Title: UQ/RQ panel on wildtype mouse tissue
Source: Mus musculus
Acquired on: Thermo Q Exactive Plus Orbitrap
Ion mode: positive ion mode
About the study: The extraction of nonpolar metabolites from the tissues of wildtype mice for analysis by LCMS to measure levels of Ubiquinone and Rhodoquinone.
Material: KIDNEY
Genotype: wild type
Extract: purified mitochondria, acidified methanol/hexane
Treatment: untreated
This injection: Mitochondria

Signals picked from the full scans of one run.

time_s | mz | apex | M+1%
301 | 685.539 | 8.8e4 | -
301 | 708.619 | 5.3e4 | -
301 | 702.536 | 5.1e4 | -
301 | 692.660 | 4.6e4 | -
301 | 774.558 | 4.1e4 | -
301 | 709.383 | 4.0e4 | 55
302 | 648.452 | 9.7e4 | 43
302 | 878.756 | 7.2e4 | -
302 | 923.765 | 3.7e4 | -
302 | 701.517 | 3.5e4 | -
303 | 831.574 | 1.6e5 | -
303 | 740.517 | 1.4e5 | -
303 | 832.570 | 1.4e5 | -
303 | 902.718 | 6.3e4 | 66
303 | 736.681 | 5.6e4 | 45
303 | 969.758 | 5.6e4 | 89
303 | 808.711 | 4.7e4 | -
303 | 840.699 | 4.6e4 | -
303 | 764.692 | 4.5e4 | 55
303 | 770.646 | 4.2e4 | -
303 | 977.711 | 3.9e4 | -
303 | 929.754 | 3.8e4 | -
303 | 741.523 | 1.2e5 | -
303 | 891.699 | 1.2e5 | 65
303 | 817.461 | 1.0e5 | 46
303 | 773.563 | 1.0e5 | -
303 | 938.778 | 1.0e5 | 62
303 | 752.529 | 1.0e5 | -
303 | 742.523 | 9.7e4 | 59
303 | 937.750 | 9.6e4 | -
303 | 909.722 | 8.8e4 | -
303 | 865.687 | 8.8e4 | 63
303 | 846.747 | 7.2e4 | 60
303 | 825.696 | 7.1e4 | -
303 | 851.725 | 6.9e4 | -
303 | 932.802 | 6.6e4 | -
303 | 656.631 | 6.2e4 | 56
303 | 600.470 | 5.7e4 | -
303 | 839.670 | 5.7e4 | -
303 | 944.757 | 5.6e4 | -
303 | 769.549 | 5.5e4 | -
303 | 870.728 | 5.5e4 | 79
303 | 762.493 | 5.4e4 | 64
303 | 774.444 | 5.3e4 | -
303 | 776.557 | 5.2e4 | -
303 | 931.714 | 5.1e4 | -
303 | 784.575 | 4.8e4 | -
303 | 731.576 | 4.8e4 | -
303 | 794.498 | 4.7e4 | -
303 | 968.706 | 4.6e4 | -
303 | 964.831 | 4.6e4 | -
303 | 744.534 | 4.5e4 | -
303 | 767.521 | 4.4e4 | -
303 | 678.644 | 4.2e4 | 41
303 | 835.748 | 3.9e4 | -
303 | 907.825 | 3.5e4 | -
303 | 645.487 | 3.5e4 | -
304 | 674.638 | 1.5e5 | 57
304 | 860.741 | 1.3e5 | -
304 | 884.731 | 1.2e5 | -
304 | 906.785 | 1.1e5 | -
304 | 885.729 | 1.1e5 | -
304 | 910.724 | 1.1e5 | -
304 | 858.708 | 9.6e4 | -
304 | 900.745 | 8.8e4 | 69
304 | 868.723 | 8.3e4 | -
304 | 642.603 | 7.4e4 | 48
304 | 726.629 | 7.3e4 | -
304 | 926.752 | 7.2e4 | -
304 | 897.736 | 6.8e4 | -
304 | 859.729 | 6.4e4 | -
304 | 898.742 | 6.4e4 | 78
304 | 927.737 | 6.2e4 | -
304 | 852.727 | 6.0e4 | 63
304 | 861.485 | 5.9e4 | -
304 | 955.714 | 5.9e4 | 65
304 | 696.643 | 5.7e4 | 50
304 | 832.716 | 4.8e4 | -
304 | 792.562 | 4.8e4 | -
304 | 876.766 | 4.6e4 | -
304 | 962.779 | 4.3e4 | -
304 | 807.705 | 3.5e4 | -
304 | 892.691 | 6.8e4 | -
304 | 854.710 | 4.8e4 | -
304 | 890.674 | 4.1e4 | -
304 | 816.578 | 4.0e4 | -
304 | 688.504 | 3.9e4 | -
304 | 822.728 | 3.8e4 | -
304 | 835.727 | 3.6e4 | -
305 | 740.641 | 1.5e5 | 53
305 | 771.611 | 1.4e5 | -
305 | 793.689 | 1.2e5 | -
305 | 856.693 | 8.1e4 | -
305 | 768.676 | 5.9e4 | 35
305 | 890.684 | 4.3e4 | -
306 | 648.854 | 1.1e5 | 47
306 | 648.402 | 1.0e5 | 45
306 | 693.684 | 1.0e5 | -
306 | 745.592 | 8.0e4 | -
306 | 812.634 | 6.8e4 | -
306 | 630.400 | 6.3e4 | 51
306 | 630.837 | 5.9e4 | 50
306 | 751.549 | 5.6e4 | -
306 | 694.703 | 5.3e4 | -
306 | 790.545 | 1.1e5 | -
306 | 750.539 | 5.7e4 | -
306 | 648.920 | 3.7e4 | -
307 | 686.586 | 1.5e5 | 44
307 | 752.517 | 1.1e5 | 45
307 | 773.432 | 9.8e4 | -
307 | 915.708 | 6.5e4 | -
307 | 916.699 | 5.8e4 | -
307 | 889.670 | 4.9e4 | -
307 | 849.569 | 4.8e4 | -
307 | 732.672 | 4.2e4 | 48
307 | 731.420 | 3.7e4 | -
307 | 600.614 | 3.6e4 | -
307 | 855.172 | 3.4e4 | -
307 | 834.588 | 1.6e5 | 60
307 | 933.691 | 4.4e4 | -
307 | 918.705 | 4.3e4 | -
307 | 942.741 | 4.1e4 | -
307 | 715.516 | 3.5e4 | -
308 | 902.679 | 5.0e4 | -
309 | 690.636 | 6.5e4 | 59
309 | 854.568 | 3.7e4 | -
309 | 837.594 | 3.7e4 | -
309 | 818.617 | 1.4e5 | 75
309 | 814.670 | 1.2e5 | 69
309 | 798.649 | 7.8e4 | -
309 | 817.614 | 4.7e4 | -
309 | 884.196 | 3.6e4 | -
309 | 647.454 | 3.6e4 | -
310 | 828.527 | 9.2e4 | -
310 | 723.512 | 4.3e4 | -
311 | 909.703 | 8.9e4 | -
311 | 865.630 | 7.9e4 | -
311 | 774.565 | 5.4e4 | -
311 | 943.737 | 5.3e4 | 76
311 | 918.719 | 3.5e4 | -
311 | 908.700 | 7.9e4 | -
311 | 933.697 | 6.5e4 | 61
311 | 607.619 | 4.2e4 | -
311 | 755.551 | 3.9e4 | 65
311 | 927.751 | 3.7e4 | -
311 | 779.567 | 3.5e4 | -
312 | 734.627 | 1.1e5 | -
312 | 897.738 | 5.7e4 | -
312 | 646.620 | 5.2e4 | -
312 | 837.738 | 5.1e4 | -
312 | 786.640 | 4.4e4 | 57
312 | 830.691 | 3.8e4 | -
312 | 611.634 | 3.6e4 | -
312 | 708.618 | 1.7e5 | 48
312 | 858.717 | 8.4e4 | -
312 | 810.731 | 3.9e4 | -
313 | 884.733 | 1.2e5 | 84
313 | 827.622 | 1.0e5 | -
313 | 832.732 | 5.2e4 | -
313 | 713.570 | 4.2e4 | -
313 | 688.642 | 4.1e4 | -
313 | 780.688 | 3.9e4 | 63
313 | 811.626 | 3.6e4 | -
313 | 810.523 | 3.6e4 | -
313 | 945.733 | 3.4e4 | -
314 | 749.549 | 1.5e5 | 64
314 | 910.745 | 1.4e5 | -
314 | 767.529 | 5.7e4 | -
314 | 796.539 | 5.5e4 | -
314 | 812.656 | 4.4e4 | -
315 | 790.538 | 1.2e5 | -
315 | 625.635 | 6.4e4 | -
315 | 840.694 | 6.1e4 | -
315 | 796.519 | 5.1e4 | -
315 | 919.733 | 1.7e5 | 67
315 | 682.598 | 1.5e5 | 48
315 | 907.681 | 8.8e4 | 61
315 | 684.629 | 7.7e4 | 45
315 | 634.454 | 7.7e4 | -
315 | 937.758 | 7.3e4 | -
315 | 687.548 | 6.1e4 | -
315 | 703.530 | 4.8e4 | -
315 | 614.487 | 4.3e4 | -
315 | 704.517 | 3.7e4 | -
315 | 710.629 | 3.6e4 | 52
316 | 827.696 | 1.7e5 | 46
316 | 902.750 | 1.2e5 | -
316 | 879.753 | 1.1e5 | -
316 | 880.766 | 1.0e5 | -
316 | 839.677 | 1.0e5 | -
316 | 928.761 | 1.0e5 | 64
316 | 817.464 | 9.1e4 | 38
316 | 664.635 | 7.5e4 | 21
316 | 938.773 | 7.5e4 | -
316 | 600.611 | 4.3e4 | 51
316 | 660.488 | 3.7e4 | -
316 | 861.496 | 3.5e4 | -
317 | 836.736 | 1.4e5 | -
317 | 966.755 | 1.1e5 | 65
317 | 939.774 | 8.8e4 | -
